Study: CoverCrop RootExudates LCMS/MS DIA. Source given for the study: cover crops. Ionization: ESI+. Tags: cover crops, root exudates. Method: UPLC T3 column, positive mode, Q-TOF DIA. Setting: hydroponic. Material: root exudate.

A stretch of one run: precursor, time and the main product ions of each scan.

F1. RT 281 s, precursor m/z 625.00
621.384 6
479.247 11
466.271 4
465.267 23
421.111 17
306.104 9
305.100 65
247.058 7
207.066 12
200.071 17
150.027 8
149.024 100
133.088 7
121.029 10

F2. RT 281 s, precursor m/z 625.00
479.248 13
465.269 22
421.112 13
306.105 11
305.101 73
256.228 7
247.059 11
207.066 13
200.071 10
150.027 8
149.024 100
133.087 6
121.029 8
84.960 7

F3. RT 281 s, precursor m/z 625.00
562.394 7
479.247 14
465.267 23
421.111 9
357.116 5
306.104 10
305.100 70
256.228 8
247.058 12
207.066 13
200.071 6
150.027 8
149.024 100
121.029 10

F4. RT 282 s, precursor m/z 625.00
562.394 8
479.246 12
466.271 5
465.268 21
421.110 5
357.115 5
306.104 10
305.100 70
256.227 5
247.058 13
207.066 12
150.027 8
149.024 100
121.029 9

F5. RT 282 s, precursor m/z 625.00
562.395 6
479.247 8
466.271 4
465.267 20
357.116 5
306.104 10
305.100 65
265.108 4
247.058 12
207.066 11
200.071 4
150.027 8
149.024 100
121.029 10

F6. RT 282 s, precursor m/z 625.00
562.395 4
479.247 6
465.267 14
357.116 5
331.082 4
306.104 9
305.100 57
247.058 11
207.066 11
200.071 7
150.027 9
149.147 4
149.024 100
121.029 10

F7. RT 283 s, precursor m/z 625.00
479.246 4
465.267 10
357.116 5
331.082 5
306.103 9
305.100 54
265.108 4
247.058 12
207.066 11
200.071 11
150.027 9
149.147 4
149.024 100
121.029 10

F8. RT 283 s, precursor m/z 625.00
465.268 6
357.117 5
331.082 7
306.104 9
305.101 55
265.108 4
247.058 12
207.066 11
200.071 18
177.103 4
150.027 9
149.147 4
149.024 100
121.029 10

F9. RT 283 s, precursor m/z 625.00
465.266 3
331.082 13
306.104 9
305.100 56
265.107 4
247.058 12
207.066 11
201.074 3
200.071 25
177.103 4
150.027 9
149.147 4
149.024 100
121.029 10

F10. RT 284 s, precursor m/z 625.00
332.085 4
331.082 26
306.104 9
305.100 57
299.055 5
271.061 5
265.108 4
247.058 13
207.066 12
201.074 4
200.071 32
150.027 9
149.024 100
121.029 10

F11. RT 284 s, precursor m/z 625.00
332.085 6
331.082 36
306.104 10
305.101 64
299.056 7
271.061 7
247.059 13
207.066 12
201.074 7
200.071 47
156.081 6
150.028 9
149.024 100
121.029 9

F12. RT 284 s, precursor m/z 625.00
421.111 12
331.082 44
306.104 10
305.101 69
301.071 10
299.056 9
271.062 9
247.058 15
207.066 14
201.074 14
200.071 92
156.081 11
149.024 100
121.029 9

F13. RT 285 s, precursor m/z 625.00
421.111 13
331.082 25
305.100 39
301.072 10
247.059 9
207.066 9
201.074 14
200.144 6
200.071 100
184.113 6
172.076 6
156.081 11
154.065 6
149.024 51

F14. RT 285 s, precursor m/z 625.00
421.111 14
365.193 6
331.082 12
305.100 28
301.071 8
286.108 5
247.058 7
207.066 8
201.074 14
200.071 100
172.076 5
156.081 10
154.065 6
149.024 37

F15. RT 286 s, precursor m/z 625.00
441.247 7
421.112 13
365.194 7
343.137 7
305.100 34
301.072 7
286.109 7
247.059 9
207.066 10
201.074 14
200.071 100
156.081 10
154.066 8
149.024 43

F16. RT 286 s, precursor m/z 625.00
509.294 10
441.248 12
421.111 13
365.195 9
343.137 14
305.100 53
290.270 11
247.059 14
207.066 15
201.075 13
200.071 100
156.081 9
154.066 9
149.024 67

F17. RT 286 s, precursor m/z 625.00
562.393 13
523.272 15
509.293 24
441.246 19
421.111 18
343.137 32
305.100 76
296.148 13
290.269 18
272.259 12
247.058 21
207.066 25
200.071 88
149.024 100

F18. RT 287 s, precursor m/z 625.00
562.394 23
523.273 29
509.294 36
442.238 18
441.246 25
421.111 25
365.194 15
343.137 63
305.101 71
290.270 17
247.058 20
207.066 32
200.071 55
149.024 100

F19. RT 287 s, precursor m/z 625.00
562.394 33
539.303 16
523.273 37
509.294 33
442.237 21
441.246 23
421.112 32
365.194 15
343.137 100
305.101 40
265.109 16
207.066 32
200.071 22
149.024 65

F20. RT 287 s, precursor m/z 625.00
562.395 42
523.272 40
509.294 27
442.237 16
441.246 19
421.111 35
365.194 15
344.141 15
343.137 100
305.101 25
271.079 13
265.108 15
207.066 26
149.024 45

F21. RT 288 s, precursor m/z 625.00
563.397 22
562.394 76
523.273 65
509.294 44
483.220 22
441.247 26
421.111 56
365.194 23
362.191 24
343.137 100
305.100 47
207.066 33
149.024 73
133.087 25

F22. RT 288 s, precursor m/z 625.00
562.395 77
523.273 64
509.294 54
441.246 26
421.112 57
365.195 29
362.192 28
343.137 48
305.101 70
247.059 28
207.066 33
149.024 100
133.087 28
130.123 26

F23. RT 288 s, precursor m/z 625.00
562.394 55
523.272 41
509.294 46
441.247 29
421.111 49
365.194 29
362.191 18
305.100 74
265.107 19
247.058 29
207.066 31
149.024 100
133.088 20
130.123 23

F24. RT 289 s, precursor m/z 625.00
562.395 37
523.273 28
509.294 41
450.295 14
441.247 28
421.111 36
365.194 27
305.101 78
265.108 16
247.059 27
207.066 27
149.024 100
130.123 16
128.064 12

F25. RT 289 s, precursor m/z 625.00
562.394 20
523.273 20
510.297 9
509.294 42
450.294 17
441.247 26
421.111 23
365.194 24
306.105 11
305.100 77
265.108 12
247.059 27
207.066 25
149.024 100

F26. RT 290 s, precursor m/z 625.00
562.394 15
523.272 15
510.297 10
509.294 46
450.294 19
441.246 16
421.111 13
365.194 19
306.104 12
305.100 79
247.059 25
207.066 22
149.024 100
121.029 10

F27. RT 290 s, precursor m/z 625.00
562.394 14
523.273 14
510.298 11
509.294 49
450.294 20
441.246 10
365.194 17
306.104 11
305.100 76
247.058 22
207.066 19
150.028 9
149.024 100
121.029 10

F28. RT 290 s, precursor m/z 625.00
562.395 18
523.273 17
510.298 11
509.294 53
450.294 18
441.246 10
421.111 9
365.194 20
306.105 11
305.100 77
247.059 23
207.066 20
149.024 100
121.029 9

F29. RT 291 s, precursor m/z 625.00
562.394 28
523.273 26
510.296 13
509.294 59
450.294 17
441.247 18
421.111 16
365.194 36
306.104 12
305.100 82
256.228 14
247.058 24
207.066 24
149.024 100

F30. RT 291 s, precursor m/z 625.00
562.394 51
523.272 44
510.297 16
509.293 76
441.246 41
421.111 39
365.194 69
305.100 85
256.227 43
247.058 28
238.217 23
214.087 24
207.066 33
149.024 100
